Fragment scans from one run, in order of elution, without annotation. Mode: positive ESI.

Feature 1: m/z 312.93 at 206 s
157.14 / 288; 162.14 / 282; 170.07 / 309; 196.61 / 330; 218.48 / 324
228.58 / 277; 231.65 / 277; 235.63 / 340; 243.93 / 319; 244.63 / 397
246.37 / 303; 250.95 / 434; 253.64 / 999; 254.14 / 445; 258.90 / 413
260.92 / 298; 278.36 / 288; 290.91 / 282; 291.90 / 314; 294.92 / 601
300.40 / 309; 312.93 / 408

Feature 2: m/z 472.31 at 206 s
188.15 / 106; 227.07 / 108; 327.90 / 174; 371.36 / 106; 375.36 / 118
394.81 / 108; 398.26 / 108; 398.84 / 111; 410.83 / 106; 414.86 / 101
415.29 / 113; 425.82 / 111; 426.84 / 133; 428.57 / 106; 428.85 / 131
432.18 / 164; 432.31 / 164; 434.24 / 121; 446.85 / 113; 470.30 / 141
472.01 / 146; 472.30 / 999

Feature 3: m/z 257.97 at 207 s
121.97 / 340; 157.08 / 340; 160.94 / 398; 179.30 / 398; 198.22 / 348
204.94 / 319; 206.41 / 326; 213.93 / 355; 216.94 / 883; 222.44 / 391
223.67 / 405; 227.42 / 326; 234.95 / 999; 235.44 / 369; 235.95 / 333
236.95 / 326; 248.94 / 340; 252.94 / 550; 253.94 / 355; 257.96 / 413
258.12 / 391; 258.26 / 340

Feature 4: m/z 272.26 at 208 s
106.05 / 124; 166.90 / 76; 184.03 / 67; 197.99 / 76; 198.03 / 73
204.03 / 67; 214.92 / 144; 217.94 / 86; 223.62 / 72; 226.40 / 73
232.93 / 96; 233.94 / 84; 234.96 / 75; 235.95 / 85; 242.91 / 75
249.98 / 67; 250.34 / 73; 250.94 / 110; 253.38 / 68; 259.94 / 67
269.92 / 142; 272.26 / 999

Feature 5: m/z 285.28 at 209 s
130.94 / 375; 197.89 / 329; 208.93 / 315; 214.92 / 394; 221.93 / 394
222.90 / 329; 224.66 / 348; 226.89 / 375; 231.59 / 355; 236.91 / 335
237.10 / 355; 240.92 / 381; 244.94 / 848; 251.91 / 329; 260.92 / 999
261.91 / 355; 262.42 / 329; 268.19 / 361; 270.03 / 322; 273.93 / 361
281.93 / 322; 285.28 / 651

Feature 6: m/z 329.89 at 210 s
156.06 / 420; 206.39 / 570; 214.91 / 411; 227.89 / 430; 230.99 / 532
233.91 / 598; 246.82 / 728; 272.21 / 476; 281.92 / 486; 286.92 / 467
288.56 / 420; 290.90 / 420; 291.11 / 430; 292.23 / 420; 294.88 / 448
295.92 / 458; 299.90 / 999; 302.41 / 448; 302.88 / 495; 306.90 / 420
306.96 / 644; 317.41 / 495

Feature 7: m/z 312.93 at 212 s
169.07 / 168; 192.94 / 186; 228.89 / 183; 238.88 / 171; 258.90 / 397
263.88 / 189; 272.57 / 180; 276.91 / 397; 277.16 / 177; 277.91 / 202
278.90 / 192; 281.89 / 183; 282.89 / 189; 285.92 / 217; 291.97 / 174
294.92 / 999; 296.33 / 171; 299.92 / 180; 308.91 / 267; 309.15 / 174
311.26 / 208; 312.93 / 664

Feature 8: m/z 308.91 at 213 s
123.08 / 509; 169.20 / 527; 205.90 / 592; 231.90 / 416; 242.91 / 490
246.42 / 574; 247.90 / 472; 254.87 / 416; 256.91 / 426; 260.93 / 444
261.41 / 601; 266.40 / 601; 268.83 / 416; 268.92 / 509; 276.25 / 435
281.88 / 546; 283.89 / 426; 284.43 / 426; 290.91 / 574; 293.91 / 462
307.22 / 472; 309.13 / 999

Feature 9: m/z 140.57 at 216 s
102.02 / 443; 111.05 / 999; 120.05 / 463; 124.01 / 525; 124.06 / 288
129.07 / 175; 131.56 / 618; 140.57 / 618; 140.95 / 515

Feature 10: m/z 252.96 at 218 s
102.69 / 127; 188.06 / 122; 198.93 / 311; 202.00 / 125; 204.14 / 113
204.94 / 127; 213.41 / 120; 214.92 / 338; 216.94 / 279; 221.94 / 127
222.03 / 154; 231.64 / 122; 232.91 / 135; 232.99 / 140; 233.44 / 140
234.95 / 999; 239.93 / 201; 240.88 / 120; 240.94 / 201; 245.12 / 120
252.96 / 333; 253.17 / 130

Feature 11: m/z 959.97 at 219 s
103.80 / 123; 199.68 / 369; 289.70 / 49; 705.69 / 352; 724.30 / 352
733.60 / 508; 735.70 / 221; 768.49 / 213; 809.57 / 352; 819.92 / 180
851.10 / 279; 878.30 / 82; 884.89 / 98; 892.10 / 328; 943.57 / 123
959.97 / 999

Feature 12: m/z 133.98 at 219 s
112.53 / 509; 113.97 / 529; 115.97 / 490; 116.93 / 411; 121.09 / 323
125.48 / 500; 126.35 / 166; 133.95 / 137; 133.98 / 999; 134.09 / 98
134.22 / 568

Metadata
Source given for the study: Montastraea annularis
MS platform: maXis
Study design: Microbial isolates associated with the coral Montastraea annularis were profiled by mass spectrometry for molecular networking. The runs include isolate extracts, a media blank and a solvent blank.
Method: maXis
Dataset: M annularis microbial community isolates
